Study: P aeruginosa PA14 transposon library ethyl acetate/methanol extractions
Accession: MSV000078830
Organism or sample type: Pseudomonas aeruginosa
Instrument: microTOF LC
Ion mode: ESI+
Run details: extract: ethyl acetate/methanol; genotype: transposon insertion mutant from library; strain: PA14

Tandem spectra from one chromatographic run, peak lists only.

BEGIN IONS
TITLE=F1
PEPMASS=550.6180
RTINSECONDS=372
90.974 5
137.131 4
147.083 5
244.737 4
260.170 4
278.112 3
298.346 10
299.339 5
409.148 5
548.610 3
550.622 100
END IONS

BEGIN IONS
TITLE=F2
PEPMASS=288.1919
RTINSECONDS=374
80.057 3
129.050 4
146.058 12
147.066 10
159.068 9
162.057 7
172.070 4
174.061 2
175.062 42
176.061 10
184.057 3
185.087 4
185.226 3
186.056 28
187.057 5
188.071 16
189.077 6
190.081 6
198.086 4
200.066 3
201.071 3
205.104 4
214.092 3
270.186 4
286.180 29
288.195 100
END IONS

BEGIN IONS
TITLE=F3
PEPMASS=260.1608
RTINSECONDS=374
147.064 18
159.070 67
162.057 29
172.082 29
175.060 100
176.060 47
188.074 23
189.071 26
198.085 32
200.069 27
213.169 21
250.101 27
258.159 26
END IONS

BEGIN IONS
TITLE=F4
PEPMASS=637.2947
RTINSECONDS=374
147.122 9
151.021 10
229.197 9
231.073 11
239.047 16
241.052 9
261.004 10
274.172 10
292.942 10
310.206 11
337.018 38
393.095 26
394.070 5
395.848 9
396.724 10
413.271 8
463.305 7
469.116 9
516.328 13
525.171 35
526.283 9
564.368 11
567.264 9
581.242 100
581.532 7
582.231 21
583.274 10
END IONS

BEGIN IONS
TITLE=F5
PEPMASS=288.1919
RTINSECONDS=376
133.056 6
146.065 6
147.066 13
148.075 6
158.057 7
159.068 23
172.083 4
174.085 5
175.062 100
176.065 8
186.056 29
187.071 5
187.908 4
188.067 35
189.083 4
200.074 6
202.089 5
203.082 5
212.110 4
214.120 8
229.033 4
232.927 6
233.147 6
258.149 4
273.207 3
278.984 4
286.182 34
END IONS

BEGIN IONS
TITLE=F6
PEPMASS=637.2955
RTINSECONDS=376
117.870 5
119.084 4
131.086 8
147.118 10
148.121 5
155.082 6
161.125 5
162.138 5
163.016 7
219.007 5
239.047 14
257.074 4
258.159 5
260.987 4
283.141 5
295.106 5
337.022 55
339.027 7
351.168 12
352.168 6
374.966 6
393.090 58
394.077 16
413.064 4
425.252 5
469.125 8
525.052 9
525.177 26
526.177 12
580.956 5
581.240 100
582.248 40
582.562 5
583.250 10
594.593 6
637.300 8
END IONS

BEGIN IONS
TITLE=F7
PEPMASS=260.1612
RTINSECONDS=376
95.086 7
146.065 12
147.076 7
159.068 5
160.091 8
172.066 10
175.063 28
176.056 6
176.136 6
177.068 5
185.054 9
186.082 7
187.052 13
188.064 7
201.116 4
204.128 4
235.131 5
258.172 8
260.165 100
END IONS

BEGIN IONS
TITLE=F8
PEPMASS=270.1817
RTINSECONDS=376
160.067 32
162.057 31
167.003 21
172.074 100
184.078 64
198.119 34
216.177 22
244.169 25
256.166 27
END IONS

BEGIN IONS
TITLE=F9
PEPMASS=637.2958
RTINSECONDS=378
129.072 5
147.114 9
148.113 7
163.008 6
175.030 4
176.026 4
177.161 4
189.170 4
211.046 6
227.041 5
239.047 5
258.057 6
278.995 4
283.013 4
283.109 5
283.274 5
284.118 5
296.125 4
337.025 88
338.041 19
340.178 9
347.340 4
351.176 4
359.720 4
373.966 4
393.081 53
394.085 18
411.097 5
469.127 4
475.277 4
525.181 44
526.178 6
581.244 100
581.959 5
582.246 47
583.266 9
END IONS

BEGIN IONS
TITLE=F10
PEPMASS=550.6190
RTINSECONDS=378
109.099 3
147.114 3
244.130 3
245.236 3
260.170 3
296.334 3
297.322 3
298.353 13
299.354 5
300.308 3
310.186 4
329.182 4
359.224 3
372.034 2
385.243 2
550.626 100
END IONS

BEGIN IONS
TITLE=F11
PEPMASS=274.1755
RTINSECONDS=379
117.069 9
132.044 9
146.060 12
159.102 11
172.078 20
174.053 14
175.064 32
176.069 12
186.058 9
187.096 11
188.069 7
189.072 18
199.060 11
202.084 11
213.076 10
258.181 11
272.204 52
274.179 100
END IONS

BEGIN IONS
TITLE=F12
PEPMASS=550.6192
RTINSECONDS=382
89.081 23
117.953 26
153.096 29
169.110 25
219.101 25
230.163 23
251.080 20
257.084 29
296.327 25
297.344 24
298.347 100
299.344 44
300.363 22
303.231 28
312.176 23
313.202 36
329.170 33
331.212 28
352.371 21
368.427 18
390.326 26
433.745 22
502.046 21
503.203 24
END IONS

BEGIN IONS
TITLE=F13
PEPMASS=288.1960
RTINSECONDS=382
116.050 8
119.077 7
131.137 6
132.073 7
146.057 20
147.063 16
148.071 7
159.068 16
160.075 9
161.076 6
172.069 11
173.079 10
174.095 14
175.064 100
176.062 20
177.102 7
186.054 29
187.059 19
188.067 23
189.077 20
198.099 9
200.073 6
202.084 23
212.109 7
214.091 8
230.124 6
232.169 6
233.083 7
254.149 5
258.189 10
272.195 13
273.212 23
274.224 6
276.297 9
286.183 71
END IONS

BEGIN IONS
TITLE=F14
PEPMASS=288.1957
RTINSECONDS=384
133.063 8
146.058 8
147.068 15
158.049 4
159.075 7
162.064 9
168.079 5
175.063 100
176.063 22
186.054 39
187.061 5
188.071 24
189.073 19
198.085 5
202.102 5
230.121 6
258.187 7
272.200 17
273.207 8
286.184 27
END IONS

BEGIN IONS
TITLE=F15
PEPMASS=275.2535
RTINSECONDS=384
93.058 24
120.039 31
146.061 22
159.068 28
163.064 16
173.078 24
175.058 100
176.060 33
178.053 16
187.061 25
188.082 25
256.124 28
258.170 27
273.206 52
END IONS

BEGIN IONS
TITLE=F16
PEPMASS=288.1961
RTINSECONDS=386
142.056 2
144.050 3
146.058 10
147.069 6
148.066 2
157.048 5
158.057 2
159.068 4
173.078 3
174.100 3
175.063 47
176.067 8
178.078 3
186.054 21
187.057 6
188.068 10
189.078 2
190.098 2
198.088 9
199.066 2
201.079 4
202.089 2
216.138 2
228.146 3
230.114 3
232.168 3
272.201 8
273.207 5
281.908 2
286.178 31
288.200 100
END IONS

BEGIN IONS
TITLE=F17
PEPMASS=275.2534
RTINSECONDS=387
119.084 35
147.060 48
159.068 82
160.074 34
162.046 31
172.065 31
173.129 43
174.052 45
175.062 98
176.068 43
188.070 100
202.093 42
260.097 51
272.201 31
273.217 52
END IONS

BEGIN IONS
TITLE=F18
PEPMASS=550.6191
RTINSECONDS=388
199.186 3
269.020 2
270.050 1
294.154 2
298.345 16
299.348 6
313.211 1
331.209 3
332.292 2
361.062 2
379.210 1
435.021 1
487.232 1
492.409 1
509.377 1
509.514 1
523.741 1
542.060 1
545.062 3
547.350 1
547.639 1
548.107 1
550.623 100
END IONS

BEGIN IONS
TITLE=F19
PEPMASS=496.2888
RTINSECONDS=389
192.187 6
201.161 11
205.981 6
270.186 6
291.112 8
313.201 12
321.125 9
325.169 7
338.100 7
390.225 6
438.190 8
453.275 5
490.812 5
493.383 6
496.291 100
END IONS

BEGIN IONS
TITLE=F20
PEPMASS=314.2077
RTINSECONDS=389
146.062 48
159.071 38
172.074 18
174.053 46
175.064 100
176.068 18
184.074 32
186.057 30
188.071 34
189.071 37
198.081 17
200.116 26
217.942 19
258.158 18
260.067 21
274.055 19
295.199 10
296.333 62
297.333 18
312.195 38
312.351 17
END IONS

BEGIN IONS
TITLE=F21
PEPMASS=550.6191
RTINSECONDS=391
110.073 1
183.150 2
296.306 1
298.343 10
299.347 5
300.352 1
300.794 1
308.336 2
313.213 1
331.209 2
365.241 1
424.463 1
473.278 1
507.401 1
547.341 1
547.857 1
547.971 1
550.627 100
END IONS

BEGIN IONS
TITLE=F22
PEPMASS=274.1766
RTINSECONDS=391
120.078 4
133.049 6
144.046 10
146.057 18
147.063 7
159.072 11
172.074 7
175.063 38
176.077 7
186.056 10
188.066 16
189.080 8
215.128 4
216.101 7
217.190 7
228.156 6
259.194 6
272.198 73
274.181 100
END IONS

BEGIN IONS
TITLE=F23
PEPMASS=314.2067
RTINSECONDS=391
145.103 21
146.057 20
147.068 74
159.060 19
175.064 100
184.074 32
186.076 15
188.073 34
212.137 19
214.082 23
240.142 28
268.199 28
296.322 28
297.333 45
312.232 27
312.356 47
END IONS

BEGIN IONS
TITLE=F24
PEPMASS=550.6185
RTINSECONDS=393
81.069 1
120.046 1
244.129 1
265.097 1
289.201 1
296.339 1
297.340 1
298.349 12
299.346 4
308.123 1
324.205 1
326.101 1
327.230 1
434.263 1
448.188 1
547.698 1
547.983 1
548.386 1
550.624 100
END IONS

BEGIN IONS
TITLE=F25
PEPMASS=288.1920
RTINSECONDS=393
93.052 8
108.076 7
146.058 28
147.068 19
148.074 23
158.057 15
159.069 23
172.074 8
174.053 14
175.065 47
176.062 23
184.069 8
185.078 9
186.057 36
188.068 29
189.083 25
197.095 6
198.081 7
200.064 7
216.101 8
230.163 6
232.072 8
243.085 6
267.052 14
286.182 100
END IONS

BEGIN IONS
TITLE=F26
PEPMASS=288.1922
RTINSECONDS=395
130.068 2
138.058 3
146.066 2
147.071 5
158.057 2
159.068 3
160.075 4
173.079 2
174.057 4
175.061 21
176.066 6
183.072 4
184.062 2
186.055 18
187.065 3
188.067 19
189.080 3
198.090 4
200.072 4
202.084 2
212.107 2
215.095 2
217.105 1
218.008 1
242.260 3
243.184 2
270.196 3
272.201 2
282.862 2
286.181 20
288.195 100
END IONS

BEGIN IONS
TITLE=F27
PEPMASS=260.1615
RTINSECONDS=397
104.052 4
118.064 4
136.073 4
146.057 8
147.071 5
158.073 4
159.068 7
162.048 4
172.074 4
175.061 25
186.059 11
187.078 4
188.074 3
189.080 4
202.084 3
210.100 3
218.120 4
228.146 5
242.161 4
258.151 10
260.162 100
END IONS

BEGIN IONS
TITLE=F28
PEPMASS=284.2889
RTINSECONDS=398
97.067 9
168.084 8
174.061 15
175.058 17
176.060 7
186.055 100
187.052 6
188.068 16
200.067 7
202.079 7
226.090 7
237.129 7
238.131 9
252.121 8
END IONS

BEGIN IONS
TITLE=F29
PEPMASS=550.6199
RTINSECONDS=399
266.042 1
274.203 1
296.324 1
298.345 20
299.349 4
300.328 1
373.288 1
432.777 1
452.245 1
480.320 1
481.298 1
507.444 1
509.313 1
510.392 1
511.290 1
512.280 1
512.396 1
548.330 1
550.626 100
END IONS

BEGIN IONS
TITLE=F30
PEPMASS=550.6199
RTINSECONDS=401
83.085 1
288.194 1
291.177 1
298.344 12
299.350 3
418.118 1
509.370 1
548.617 1
548.938 1
550.627 100
END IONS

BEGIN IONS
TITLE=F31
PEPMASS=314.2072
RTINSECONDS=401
109.099 38
160.073 60
168.084 31
174.057 29
175.065 82
176.060 30
186.047 27
188.072 100
189.085 35
198.090 38
202.193 38
204.101 23
213.076 33
226.129 25
258.210 38
269.275 25
296.333 69
297.311 38
312.367 26
END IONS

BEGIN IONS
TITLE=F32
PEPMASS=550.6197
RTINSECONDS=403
181.918 4
283.173 3
296.337 6
297.331 5
298.346 100
299.349 18
300.363 4
312.187 4
325.181 4
350.340 4
389.004 4
546.402 3
548.640 6
END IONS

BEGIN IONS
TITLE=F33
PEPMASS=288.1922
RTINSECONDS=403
132.043 2
133.049 3
145.050 2
146.060 3
147.068 14
158.991 1
159.068 2
160.069 3
161.044 3
162.050 5
163.887 2
172.079 5
174.056 3
174.863 1
175.060 23
176.068 3
177.059 2
185.078 2
186.055 21
187.056 6
188.070 5
189.077 2
198.090 1
199.060 3
200.071 5
227.223 2
240.172 2
241.032 2
258.138 2
270.207 2
283.120 2
286.179 29
288.196 100
END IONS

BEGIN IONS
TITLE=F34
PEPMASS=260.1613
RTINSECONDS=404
104.045 4
144.076 4
146.057 16
147.066 3
158.065 3
159.063 8
160.070 3
172.090 4
175.063 31
176.066 11
186.051 9
187.056 4
188.076 17
214.119 3
258.143 6
260.164 100
END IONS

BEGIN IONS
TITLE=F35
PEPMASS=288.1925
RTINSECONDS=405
130.070 2
144.076 2
146.057 7
147.065 10
148.067 2
156.084 2
158.049 2
159.065 5
162.057 2
169.093 2
174.058 3
175.060 45
176.071 7
184.074 2
185.070 2
186.054 22
186.129 3
187.052 4
188.070 8
189.080 4
190.072 3
196.077 2
200.073 2
200.908 2
201.080 3
202.082 8
203.091 2
212.109 4
213.067 3
214.086 4
217.096 2
226.129 2
270.186 4
272.243 2
286.181 37
288.194 100
END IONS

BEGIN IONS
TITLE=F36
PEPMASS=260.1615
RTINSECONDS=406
89.038 8
129.058 10
133.052 12
146.059 20
147.070 22
158.057 9
159.071 22
163.056 8
172.074 11
173.079 9
175.058 100
176.069 11
177.985 10
185.078 10
186.086 9
187.104 10
188.071 11
234.945 10
252.942 10
258.151 27
END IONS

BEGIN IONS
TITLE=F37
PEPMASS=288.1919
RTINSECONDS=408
105.030 4
129.058 4
130.066 5
146.060 15
147.071 18
159.066 15
160.067 11
161.044 5
162.059 12
171.080 5
173.079 7
174.061 8
175.062 100
176.068 17
177.058 8
184.074 11
186.055 40
187.060 12
188.070 23
189.072 36
190.076 7
196.872 4
198.083 18
200.077 6
202.086 18
214.083 6
215.093 5
216.102 7
230.192 6
244.259 5
245.136 5
270.197 8
286.181 93
END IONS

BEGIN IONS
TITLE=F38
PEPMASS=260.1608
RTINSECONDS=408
92.059 4
106.064 4
146.061 5
147.064 15
159.068 5
162.061 3
174.053 4
175.061 50
176.067 20
186.055 10
187.096 3
188.068 9
189.080 3
198.916 4
257.868 2
258.152 6
260.163 100
END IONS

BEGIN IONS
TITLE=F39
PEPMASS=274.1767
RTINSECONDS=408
103.034 6
144.046 8
146.056 10
147.066 22
158.065 6
159.068 26
172.071 6
174.050 8
175.067 32
176.060 9
187.087 7
188.062 8
202.093 8
216.102 10
258.138 8
272.199 100
END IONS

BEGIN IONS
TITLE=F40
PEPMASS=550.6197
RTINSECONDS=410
223.196 6
262.313 5
296.338 5
298.347 100
299.352 22
END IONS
